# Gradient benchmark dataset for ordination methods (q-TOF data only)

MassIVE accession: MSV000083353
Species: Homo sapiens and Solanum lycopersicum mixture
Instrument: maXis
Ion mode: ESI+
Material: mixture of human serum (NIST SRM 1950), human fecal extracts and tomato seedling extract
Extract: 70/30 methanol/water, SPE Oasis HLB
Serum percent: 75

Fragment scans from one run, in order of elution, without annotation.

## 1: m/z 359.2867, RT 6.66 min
93.068   22; 95.084   37; 107.084   67; 109.100   42; 119.084   18; 121.100   60
133.099   31; 135.115   100; 147.116   30; 149.131   76; 161.132   21; 163.148   37
189.163   24; 195.137   25

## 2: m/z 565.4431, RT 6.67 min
109.100   14; 135.114   28; 149.131   29; 163.146   20; 177.127   12; 177.163   13
195.137   38; 209.155   12; 249.185   20; 263.199   18; 323.273   22; 341.283   20
359.294   100; 360.296   27

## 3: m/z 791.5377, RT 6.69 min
397.245   5; 415.254   18; 416.259   8; 433.263   43; 434.264   12; 451.272   100
452.279   24; 791.548   24

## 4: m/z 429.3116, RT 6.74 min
107.081   12; 115.034   24; 121.100   15; 147.118   23; 149.095   51; 151.071   22
173.129   16; 187.146   20; 199.139   13; 287.201   14; 299.235   13; 395.296   24
413.301   26; 429.317   100

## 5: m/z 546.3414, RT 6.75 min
146.981   100; 184.075   8; 200.164   5; 240.099   6; 255.888   5; 257.161   20
267.269   14; 285.281   5; 341.305   89; 342.307   25; 363.278   5; 384.120   5
487.282   52; 488.278   11

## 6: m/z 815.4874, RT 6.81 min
217.047   19; 339.225   21; 367.202   20; 552.529   100; 553.543   53; 581.637   22
622.042   23

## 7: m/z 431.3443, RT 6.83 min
109.099   11; 151.075   100; 152.083   12; 161.131   90; 162.139   8; 173.133   12
177.089   12; 191.104   29; 205.121   10; 253.194   31; 271.205   45; 273.220   7
289.215   87; 290.217   18

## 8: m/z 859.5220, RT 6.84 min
437.185   100; 713.443   100

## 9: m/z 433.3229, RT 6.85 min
145.098   12; 147.116   19; 151.075   46; 159.116   15; 161.132   58; 173.132   26
191.103   12; 253.194   55; 254.198   26; 255.211   10; 271.207   100; 272.211   24
289.215   81; 290.219   17

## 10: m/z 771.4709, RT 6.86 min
167.068   54; 179.041   49; 237.110   31; 388.105   34; 397.274   100; 398.275   94
415.276   71; 752.448   32; 769.452   30

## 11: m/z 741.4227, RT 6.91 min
184.078   37; 339.219   100; 340.236   42; 487.365   39; 579.289   37; 579.334   80
580.346   50; 683.427   30; 684.450   34; 726.470   32

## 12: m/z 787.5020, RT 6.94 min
184.072   8; 397.264   7; 413.241   18; 431.246   29; 432.249   10; 449.256   99
450.260   18; 451.267   5; 785.467   100; 787.513   73
